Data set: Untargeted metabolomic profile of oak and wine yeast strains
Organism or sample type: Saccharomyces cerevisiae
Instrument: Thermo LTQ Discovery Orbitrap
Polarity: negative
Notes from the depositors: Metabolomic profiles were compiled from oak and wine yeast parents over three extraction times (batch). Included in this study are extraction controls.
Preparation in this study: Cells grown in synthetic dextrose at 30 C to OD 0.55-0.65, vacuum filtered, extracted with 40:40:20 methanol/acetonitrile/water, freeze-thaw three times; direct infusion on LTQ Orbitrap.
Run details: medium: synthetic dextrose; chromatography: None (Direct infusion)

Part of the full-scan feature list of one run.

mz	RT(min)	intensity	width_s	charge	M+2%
336.818	0.37	2.9e4	4	-	-
195.087	0.38	5.4e4	7	-	-
485.791	0.38	4.5e4	5	-	-
783.532	0.38	3.7e4	13	-	-
311.296	0.39	3.8e4	13	-	-
250.907	0.39	2.6e4	4	-	-
159.007	0.41	1.4e5	12	-	-
270.849	0.41	7.8e4	17	-	-
195.888	0.41	5.0e4	16	-	-
78.967	0.41	3.1e4	2	-	-
76.964	0.41	1.9e4	3	-	-
230.950	0.41	6.6e4	8	-	-
348.826	0.41	3.8e4	8	-	-
485.796	0.42	4.5e4	2	-	-
195.894	0.42	2.2e4	4	-	-
75.963	0.43	2.9e4	3	-	-
308.928	0.44	5.2e4	18	-	-
354.832	0.44	5.0e4	18	-	-
248.870	0.44	2.9e4	11	-	-
316.735	0.44	2.9e4	5	-	-
66.085	0.44	2.3e4	6	-	-
571.728	0.45	2.6e4	3	-	-
253.218	0.46	3.7e4	4	-	-
323.190	0.46	3.1e4	4	-	-
94.981	0.48	3.2e6	8	-	-
220.888	0.48	6.9e5	16	-	-
260.880	0.48	3.0e5	9	-	-
160.950	0.48	2.2e5	8	-	-
116.960	0.48	1.9e5	7	-	-
157.064	0.48	1.8e5	13	-	-
173.105	0.48	1.7e5	21	-	-
302.927	0.48	1.5e5	15	-	-
342.826	0.48	1.3e5	16	-	-
276.854	0.48	1.3e5	16	-	-
115.017	0.48	1.3e5	13	-	-
320.844	0.48	1.0e5	12	-	-
304.870	0.48	1.0e5	15	-	-
222.886	0.48	8.7e4	16	-	-
318.901	0.48	6.6e4	14	-	-
382.819	0.48	5.4e4	11	-	-
196.963	0.48	5.1e4	17	-	-
178.963	0.48	4.6e4	3	-	-
60.993	0.48	3.9e4	11	-	-
132.937	0.48	3.3e4	13	-	-
330.864	0.48	2.8e4	5	-	-
381.232	0.49	4.5e4	8	-	-
252.961	0.50	3.6e4	10	-	-
173.958	0.50	3.5e4	8	-	-
399.818	0.50	3.2e4	5	-	-
294.897	0.50	2.8e4	5	-	-
145.062	0.50	2.5e4	2	-	-
195.876	0.50	3.4e4	2	-	-
680.505	0.50	3.2e4	5	-	-
295.265	0.50	2.7e4	3	-	-
216.005	0.50	2.6e4	3	-	-
254.875	0.51	1.7e5	20	-	-
276.980	0.51	3.4e4	8	-	-
308.836	0.51	3.1e4	3	-	-
113.025	0.52	2.5e4	3	-	-
246.905	0.54	2.3e4	3	-	-
485.741	0.54	4.3e4	3	-	-
680.487	0.54	4.2e4	4	-	-
316.748	0.54	2.8e4	4	-	-
235.041	0.55	2.5e4	5	-	-
94.981	0.56	2.7e6	7	-	-
178.964	0.56	3.5e4	9	-	-
299.202	0.57	2.6e4	4	-	-
292.891	0.59	2.3e4	3	-	-
360.840	0.62	3.5e4	7	-	-
220.981	0.62	3.1e4	7	-	-
162.961	0.62	2.8e4	3	-	-
699.536	0.63	4.0e4	6	-	-
76.964	0.63	3.1e4	7	-	-
253.217	0.63	3.0e4	5	-	-
78.967	0.63	2.9e4	3	-	-
66.085	0.63	2.5e4	5	-	-
274.868	0.63	2.4e4	4	-	-
783.540	0.64	4.1e4	7	-	-
145.105	0.64	2.1e4	3	-	-
300.905	0.67	4.1e4	8	-	-
344.866	0.67	2.7e4	4	-	-
485.790	0.67	5.2e4	6	-	-
